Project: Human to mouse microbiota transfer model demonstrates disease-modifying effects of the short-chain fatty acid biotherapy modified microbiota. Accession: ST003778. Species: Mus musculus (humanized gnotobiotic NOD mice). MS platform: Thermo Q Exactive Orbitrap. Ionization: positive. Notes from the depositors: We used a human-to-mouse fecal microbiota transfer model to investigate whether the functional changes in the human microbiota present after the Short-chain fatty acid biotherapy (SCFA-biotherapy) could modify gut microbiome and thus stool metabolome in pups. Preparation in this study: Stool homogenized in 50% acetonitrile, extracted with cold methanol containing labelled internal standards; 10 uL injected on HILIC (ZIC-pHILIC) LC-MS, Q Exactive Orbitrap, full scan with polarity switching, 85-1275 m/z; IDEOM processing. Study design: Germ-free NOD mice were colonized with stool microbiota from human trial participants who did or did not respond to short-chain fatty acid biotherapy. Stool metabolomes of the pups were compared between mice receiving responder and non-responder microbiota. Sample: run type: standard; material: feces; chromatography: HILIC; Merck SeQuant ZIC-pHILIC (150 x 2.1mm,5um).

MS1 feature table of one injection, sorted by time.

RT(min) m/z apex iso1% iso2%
4.46 211.144 1.2e5 - -
4.46 175.133 1.1e5 - -
4.47 139.112 5.2e5 - -
4.47 343.108 3.2e5 - -
4.47 223.154 2.6e5 - -
4.47 166.123 1.6e5 - -
4.47 301.155 1.5e5 - -
4.49 240.232 3.2e5 - -
4.49 199.181 1.8e5 - -
4.49 218.154 1.8e5 - -
4.49 248.150 1.2e5 - -
4.51 105.034 1.4e5 - -
4.51 238.108 1.4e5 - -
4.51 185.154 1.4e5 - -
4.52 232.061 5.4e5 - -
4.52 270.192 1.6e5 - -
4.52 160.097 1.6e5 - -
4.52 251.127 1.3e5 - -
4.54 181.086 2.0e5 - -
4.54 329.129 1.8e5 - -
4.54 702.496 1.6e5 - -
4.54 317.092 1.4e5 - -
4.54 117.058 1.1e5 - -
4.55 273.102 6.1e5 - -
4.55 270.103 5.7e5 - -
4.55 137.060 2.5e5 - -
4.55 210.149 1.4e5 - -
4.57 168.946 7.8e5 - -
4.57 183.117 2.6e5 - -
4.57 168.066 2.0e5 - -
4.57 252.929 1.7e5 - -
4.57 229.086 1.6e5 - -
4.57 192.093 1.4e5 - -
4.57 311.080 1.4e5 - -
4.57 163.112 1.3e5 - -
4.58 296.918 2.5e5 - -
4.58 285.094 2.5e5 - -
4.58 526.883 1.1e5 - -
4.60 207.124 2.8e5 - -
4.60 252.158 2.0e5 - -
4.60 210.076 1.9e5 - -
4.60 256.166 1.8e5 - -
4.60 255.102 1.6e5 - -
4.60 343.154 1.2e5 - -
4.60 198.113 1.1e5 - -
4.61 344.227 5.8e5 26 -
4.61 184.921 1.9e5 - -
4.61 125.060 1.7e5 - -
4.61 131.086 1.6e5 - -
4.61 139.050 1.4e5 - -
4.61 162.929 1.4e5 - -
4.61 204.139 1.1e5 - -
4.63 190.107 2.5e5 - -
4.63 340.217 2.4e5 - -
4.63 197.064 2.3e5 - -
4.63 380.901 1.7e5 - -
4.63 156.029 1.6e5 - -
4.63 453.277 1.4e5 - -
4.65 144.928 7.8e5 - -
4.65 195.101 5.4e5 - -
4.65 153.055 2.4e5 - -
4.65 318.900 2.2e5 - -
4.65 252.145 1.7e5 - -
4.65 254.160 1.4e5 - -
4.65 168.139 1.4e5 - -
4.66 340.302 2.0e5 - -
4.66 250.892 2.0e5 - -
4.66 340.227 1.5e5 - -
4.66 306.133 1.4e5 - -
4.66 158.097 1.3e5 - -
4.66 178.100 1.2e5 - -
4.66 702.212 1.2e5 - -
4.68 234.918 7.7e5 - -
4.68 117.091 4.7e5 - -
4.68 274.911 3.4e5 - -
4.68 230.045 1.6e5 - -
4.69 351.251 3.9e5 - -
4.69 226.165 2.5e5 - -
4.69 288.145 1.4e5 - -
4.69 152.107 1.1e5 - -
4.69 281.138 1.1e5 - -
4.71 228.064 4.8e5 23 -
4.71 192.102 4.7e5 - -
4.71 331.756 2.0e5 - -
4.71 128.050 1.7e5 - -
4.72 182.154 1.5e5 - -
4.72 253.086 1.2e5 - -
4.74 204.087 1.9e5 - -
4.74 174.121 1.6e5 - -
4.74 244.133 1.4e5 - -
4.74 85.064 1.4e5 - -
4.74 107.049 1.2e5 - -
4.74 270.170 1.1e5 - -
4.76 159.117 3.8e5 - -
4.76 145.048 1.2e5 - -
4.76 357.283 1.1e5 - -
4.77 234.113 5.5e5 - -
4.77 144.139 3.1e5 - -
4.77 130.050 1.4e5 - -
4.77 155.071 1.3e5 - -
4.79 137.096 3.4e5 - -
4.79 497.338 2.2e5 - -
4.79 445.123 1.9e5 - -
4.79 401.248 1.5e5 - -
4.79 175.133 1.5e5 - -
4.80 178.108 2.7e5 - -
4.80 129.102 1.3e5 - -
4.82 220.061 1.3e5 - -
4.82 196.134 1.1e5 - -
4.83 301.221 1.5e5 - -
4.85 472.377 1.5e5 - -
4.85 193.135 1.3e5 - -
4.87 168.066 6.1e5 - -
4.87 301.155 3.6e5 - -
4.87 238.071 2.3e5 - -
4.88 275.118 7.3e5 - -
4.88 300.217 6.8e5 - -
4.88 317.196 3.0e5 - -
4.88 368.134 2.2e5 - -
4.88 117.057 1.5e5 - -
4.88 489.237 1.5e5 - -
4.88 177.092 1.2e5 - -
4.90 642.365 5.4e5 33 -
4.90 227.678 5.2e5 - -
4.90 537.241 4.5e5 39 -
4.90 367.132 3.0e5 - -
4.90 218.175 2.0e5 - -
4.90 454.262 1.9e5 - -
4.90 621.225 1.4e5 - -
4.90 225.123 1.2e5 - -
4.90 384.221 1.2e5 - -
4.91 283.176 6.6e5 - -
4.91 515.260 5.2e5 - -
4.91 165.113 2.2e5 - -
4.91 207.123 1.1e5 - -
4.93 516.260 3.3e5 - -
4.93 429.331 3.0e5 - -
4.94 453.260 5.6e5 - -
4.94 246.076 2.8e5 - -
4.94 579.401 2.6e5 - -
4.94 855.537 2.6e5 - -
4.94 106.579 1.8e5 - -
4.94 307.109 1.2e5 - -
4.96 447.251 7.6e5 - -
4.96 363.134 6.7e5 33 -
4.96 621.358 3.6e5 - -
4.96 128.107 3.6e5 - -
4.96 377.113 3.3e5 - -
4.96 380.160 3.2e5 - -
4.96 214.144 2.7e5 - -
4.96 368.426 2.1e5 - -
4.96 162.055 2.1e5 - -
4.96 92.734 1.8e5 - -
4.96 206.072 1.7e5 - -
4.97 817.584 7.9e5 49 -
4.97 181.098 5.1e5 - -
4.97 617.306 3.9e5 - -
4.97 271.154 3.8e5 - -
4.97 166.050 3.5e5 - -
4.97 334.223 3.1e5 - -
4.97 168.102 3.1e5 - -
4.97 382.176 3.1e5 - -
4.97 226.108 2.6e5 - -
4.97 235.133 2.2e5 - -
4.97 238.143 2.1e5 - -
4.97 116.107 2.1e5 - -
4.97 492.166 2.0e5 - -
4.97 225.197 1.9e5 - -
4.97 254.102 1.8e5 - -
4.97 261.144 1.6e5 - -
4.97 276.122 1.5e5 - -
4.99 177.055 8.4e5 - -
4.99 229.048 7.7e5 - -
4.99 101.023 7.3e5 - -
4.99 413.289 6.7e5 59 -
4.99 185.081 6.6e5 - -
4.99 150.092 6.0e5 - -
4.99 187.145 5.6e5 - -
4.99 373.120 5.4e5 - -
4.99 179.128 5.2e5 - -
4.99 157.123 4.9e5 - -
4.99 156.102 4.7e5 - -
4.99 260.150 4.6e5 - -
4.99 211.096 3.9e5 - -
4.99 113.096 3.7e5 - -
4.99 133.065 3.7e5 - -
4.99 105.034 3.6e5 - -
4.99 155.070 3.6e5 - -
4.99 248.113 3.4e5 - -
4.99 243.123 3.3e5 - -
4.99 261.121 3.2e5 - -
4.99 161.060 3.1e5 - -
4.99 253.144 3.1e5 - -
4.99 244.154 3.1e5 - -
4.99 116.071 3.0e5 - -
4.99 231.171 2.9e5 - -
4.99 446.123 2.8e5 - -
4.99 224.092 2.8e5 - -
4.99 175.060 2.7e5 - -
4.99 232.118 2.6e5 - -
4.99 245.150 2.5e5 - -
4.99 257.138 2.4e5 - -
4.99 276.181 2.4e5 - -
4.99 220.118 2.3e5 - -
4.99 125.060 2.2e5 - -
4.99 512.359 2.2e5 - -
4.99 283.153 2.0e5 - -
4.99 235.081 2.0e5 - -
4.99 215.128 2.0e5 - -
4.99 242.139 1.9e5 - -
4.99 130.060 1.9e5 - -
4.99 288.181 1.8e5 - -
4.99 229.108 1.8e5 - -
4.99 223.108 1.7e5 - -
4.99 125.037 1.6e5 - -
5.00 201.113 8.3e5 - -
5.00 125.096 8.2e5 - -
5.00 245.139 7.9e5 - -
5.00 176.129 7.9e5 - -
5.00 166.086 7.6e5 - -
5.00 228.123 7.6e5 - -
5.00 227.128 7.4e5 - -
5.00 197.081 7.4e5 - -
5.00 321.131 7.4e5 - -
5.00 280.176 7.2e5 - -
5.00 89.060 6.4e5 - -
5.00 186.113 6.4e5 - -
5.00 225.111 6.3e5 - -
5.00 246.134 6.1e5 - -
5.00 165.103 6.1e5 - -
5.00 250.119 6.1e5 - -
5.00 181.086 5.9e5 - -
5.00 218.102 5.7e5 - -
5.00 316.175 5.5e5 - -
5.00 215.139 5.5e5 - -
5.00 149.096 5.5e5 - -
5.00 616.427 5.4e5 - -
5.00 257.150 5.3e5 - -
5.00 160.133 5.3e5 - -
5.00 320.207 5.2e5 - -
5.00 139.076 5.0e5 - -
5.00 135.081 4.9e5 - -
5.00 190.108 4.9e5 - -
5.00 314.181 4.9e5 - -
5.00 115.039 4.9e5 - -
5.00 127.076 4.7e5 - -
5.00 174.149 4.6e5 - -
5.00 371.265 4.3e5 - -
5.00 218.045 4.3e5 - -
5.00 143.071 4.2e5 - -
5.00 200.129 4.0e5 - -
5.00 156.139 3.8e5 - -
5.00 199.133 3.8e5 - -
5.00 124.112 3.8e5 - -
5.00 220.155 3.8e5 - -
5.00 198.113 3.8e5 - -
5.00 165.091 3.7e5 - -
5.00 121.086 3.6e5 - -
5.00 230.139 3.6e5 - -
5.00 278.160 3.5e5 - -
5.00 261.132 3.4e5 - -
5.00 358.208 3.4e5 - -
5.00 167.071 3.3e5 - -
5.00 218.082 3.3e5 - -
5.00 241.106 3.1e5 - -
5.00 246.170 3.0e5 - -
5.00 212.129 3.0e5 - -
5.00 172.117 3.0e5 - -
5.00 249.011 2.9e5 - -
5.00 238.165 2.8e5 - -
5.00 191.055 2.8e5 - -
5.00 111.044 2.6e5 - -
5.00 172.040 2.5e5 - -
5.00 152.107 2.5e5 - -
5.00 91.054 2.5e5 - -
5.00 281.114 2.5e5 - -
5.00 163.039 2.5e5 - -
5.00 226.144 2.4e5 - -
5.00 122.097 2.4e5 - -
5.00 154.123 2.4e5 - -
5.00 230.102 2.4e5 - -
5.00 173.129 2.3e5 - -
5.00 232.191 2.3e5 - -
5.00 177.103 2.2e5 - -
5.00 214.108 2.2e5 - -
5.00 290.160 2.2e5 - -
5.00 200.092 2.2e5 - -
5.00 178.050 2.1e5 - -
5.00 457.159 2.1e5 - -
5.00 118.042 2.0e5 - -
5.00 357.087 2.0e5 - -
5.00 229.144 1.9e5 - -
5.00 227.139 1.9e5 - -
5.00 320.170 1.9e5 - -
5.00 276.145 1.8e5 - -
5.00 145.086 1.7e5 - -
5.02 133.086 6.9e5 - -
5.02 144.102 5.9e5 - -
5.02 157.086 5.0e5 - -
5.02 210.077 4.4e5 - -
5.02 154.087 4.1e5 - -
5.02 224.129 4.1e5 - -
5.02 141.055 4.1e5 - -
5.02 476.125 3.8e5 - -
5.02 307.116 3.4e5 - -
5.02 263.149 3.1e5 - -
5.02 215.054 3.1e5 - -
5.02 231.001 3.1e5 - -
5.02 217.155 2.9e5 - -
5.02 113.023 2.7e5 - -
5.02 127.087 2.5e5 - -
5.02 209.165 2.3e5 - -
5.02 111.055 1.6e5 - -
5.04 313.062 5.2e5 - -
5.04 211.107 2.8e5 - -
5.04 192.066 2.7e5 - -
5.04 259.117 2.6e5 - -
5.04 131.086 2.5e5 - -
5.04 388.394 2.4e5 - -
5.04 95.060 2.3e5 - -
5.04 214.100 1.6e5 - -
5.04 155.118 1.5e5 - -
5.05 291.114 2.9e5 - -
5.05 195.088 2.6e5 - -
5.05 317.094 1.9e5 - -
5.05 138.055 1.8e5 - -
5.05 378.146 1.7e5 - -
5.05 315.113 1.4e5 - -
5.07 375.239 3.2e5 - -
5.07 229.181 2.8e5 - -
5.07 389.812 1.9e5 - -
5.08 314.984 2.1e5 - -
5.08 219.113 1.7e5 - -
5.08 394.189 1.5e5 - -
5.08 145.986 1.3e5 - -
5.08 113.071 1.1e5 - -
5.10 126.092 6.1e5 - -
5.10 349.265 5.1e5 - -
5.10 139.018 3.9e5 - -
5.10 202.922 2.8e5 - -
5.10 497.339 1.9e5 - -
5.10 148.076 1.7e5 - -
5.10 302.101 1.7e5 - -
5.11 88.076 7.3e5 - -
5.11 142.087 5.0e5 - -
5.11 195.104 2.7e5 - -
5.11 100.112 1.8e5 - -
5.11 380.900 1.5e5 - -
5.11 220.134 1.5e5 - -
5.13 347.971 3.1e5 - -
5.13 462.350 3.0e5 - -
5.13 229.086 2.7e5 - -
5.13 250.892 1.9e5 - -
5.13 226.129 1.8e5 - -
5.13 139.087 1.6e5 - -
5.13 129.102 1.6e5 - -
5.14 97.991 3.6e5 - -
5.14 188.120 1.4e5 - -
5.14 213.111 1.1e5 - -
5.16 136.076 6.3e5 - -
5.16 290.101 4.4e5 - -
5.16 158.081 3.5e5 - -
5.16 146.072 2.6e5 - -
5.16 349.766 2.3e5 - -
5.16 368.425 2.1e5 - -
5.16 107.070 1.1e5 - -
5.17 213.153 2.8e5 - -
5.17 326.379 2.8e5 - -
5.17 215.070 2.5e5 - -
5.17 329.092 2.4e5 - -
5.17 177.128 1.9e5 - -
5.19 152.128 7.2e5 - -
5.19 153.055 6.7e5 - -
5.19 301.097 6.1e5 - -
5.19 311.079 3.9e5 - -
5.19 198.076 3.6e5 - -
5.19 139.050 2.6e5 - -
5.19 112.076 2.0e5 - -
5.19 150.027 1.1e5 - -
5.19 124.039 1.1e5 - -
5.20 250.051 5.2e5 - -
5.20 162.929 2.6e5 - -
5.20 218.139 1.5e5 - -
5.22 242.007 7.9e5 - -
5.22 227.188 1.9e5 - -
5.22 365.208 1.9e5 - -
5.22 145.097 1.7e5 - -
5.22 256.059 1.7e5 - -
5.22 114.055 1.2e5 - -
5.24 152.001 1.8e5 - -
5.25 287.092 7.5e5 32 -
5.25 230.045 3.6e5 - -
5.25 142.117 2.0e5 - -
5.25 235.958 1.8e5 - -
5.27 146.076 4.4e5 - -
5.27 254.057 2.7e5 - -
5.27 117.102 2.2e5 - -
5.27 351.251 2.2e5 - -
5.28 309.074 4.4e5 - -
5.28 214.062 3.8e5 - -
